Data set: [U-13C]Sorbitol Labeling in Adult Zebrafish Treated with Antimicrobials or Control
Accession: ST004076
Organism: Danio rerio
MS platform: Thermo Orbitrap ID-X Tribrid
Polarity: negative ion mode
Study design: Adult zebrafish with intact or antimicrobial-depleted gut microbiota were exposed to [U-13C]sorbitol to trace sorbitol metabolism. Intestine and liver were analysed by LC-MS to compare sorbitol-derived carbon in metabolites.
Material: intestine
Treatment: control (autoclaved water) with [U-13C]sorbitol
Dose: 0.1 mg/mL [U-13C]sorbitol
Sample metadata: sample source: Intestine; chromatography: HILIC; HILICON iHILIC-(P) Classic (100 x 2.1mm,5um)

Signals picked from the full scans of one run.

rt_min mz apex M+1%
2.09 174.988 5.1e3 -
2.09 120.035 3.7e3 -
2.09 770.513 3.5e3 -
2.09 236.105 3.4e3 -
2.09 113.061 3.3e3 -
2.10 790.539 5.6e4 47
2.10 389.291 2.6e4 -
2.10 748.528 1.5e4 52
2.10 772.528 9.1e3 56
2.10 167.071 4.7e3 -
2.10 158.128 3.5e3 -
2.10 79.957 3.4e3 -
2.11 283.264 1.1e5 -
2.11 746.513 3.4e4 49
2.11 764.522 2.2e4 -
2.11 788.523 1.4e4 50
2.11 786.508 1.2e4 -
2.11 115.076 1.1e4 -
2.11 352.213 8.1e3 32
2.11 722.513 7.0e3 50
2.11 211.061 5.5e3 -
2.11 778.574 3.6e3 -
2.12 151.043 5.0e4 -
2.12 766.538 1.6e4 50
2.12 750.543 6.5e3 58
2.12 720.497 6.1e3 -
2.12 298.156 4.2e3 -
2.12 330.138 4.0e3 -
2.13 441.224 7.6e3 -
2.13 119.032 6.2e3 -
2.13 179.047 4.5e3 -
2.13 427.180 4.0e3 -
2.13 269.248 3.9e3 -
2.14 171.102 3.7e4 -
2.14 417.322 2.7e4 25
2.14 147.030 6.3e3 -
2.14 787.511 5.1e3 -
2.14 87.009 5.0e3 -
2.14 116.036 4.0e3 -
2.14 120.038 3.2e4 -
2.14 284.267 1.5e4 -
2.14 765.527 1.1e4 -
2.14 776.523 4.8e3 -
2.14 351.152 4.4e3 -
2.14 173.991 3.6e3 -
2.15 762.508 6.5e4 41
2.15 288.156 9.9e3 -
2.15 199.170 7.6e3 -
2.15 101.025 5.8e3 -
2.15 175.024 4.4e3 -
2.16 389.163 4.7e3 -
2.17 173.994 2.1e4 -
2.17 121.031 1.0e4 -
2.17 72.993 3.8e3 -
2.18 120.038 3.0e4 -
2.18 742.539 1.2e4 53
2.18 141.020 6.8e3 -
2.18 155.006 6.2e3 -
2.18 116.931 5.8e3 -
2.18 172.995 5.3e3 -
2.18 265.149 4.9e3 -
2.18 116.931 4.1e3 -
2.18 191.109 3.4e3 -
2.19 116.072 5.2e3 -
2.19 79.957 3.6e3 -
2.20 227.203 5.1e3 -
2.20 258.147 4.1e3 -
2.20 99.020 3.7e3 -
2.20 112.052 1.3e4 -
2.20 251.103 1.3e4 -
2.20 740.523 5.1e3 -
2.20 156.006 3.4e3 -
2.21 217.121 7.5e3 -
2.21 115.077 4.8e3 -
2.21 341.269 3.7e3 -
2.22 187.108 1.3e4 -
2.22 147.030 8.7e3 -
2.23 151.043 6.0e4 -
2.23 714.508 1.3e4 35
2.23 277.140 1.1e4 -
2.23 396.348 8.9e3 -
2.23 379.252 6.3e3 -
2.24 179.046 2.0e4 -
2.24 716.523 6.1e3 -
2.24 191.107 4.7e3 -
2.24 111.020 4.2e3 -
2.24 114.935 3.7e3 -
2.25 217.119 1.1e4 -
2.25 101.061 4.1e3 -
2.26 68.996 1.1e5 -
2.26 156.005 8.3e3 -
2.26 392.204 4.5e3 -
2.26 236.106 3.7e3 -
2.27 193.082 9.0e3 -
2.27 332.182 8.6e3 -
2.27 277.122 7.6e3 -
2.27 887.685 7.0e3 -
2.27 295.191 7.0e3 -
2.27 177.092 5.1e3 -
2.27 343.198 4.7e3 -
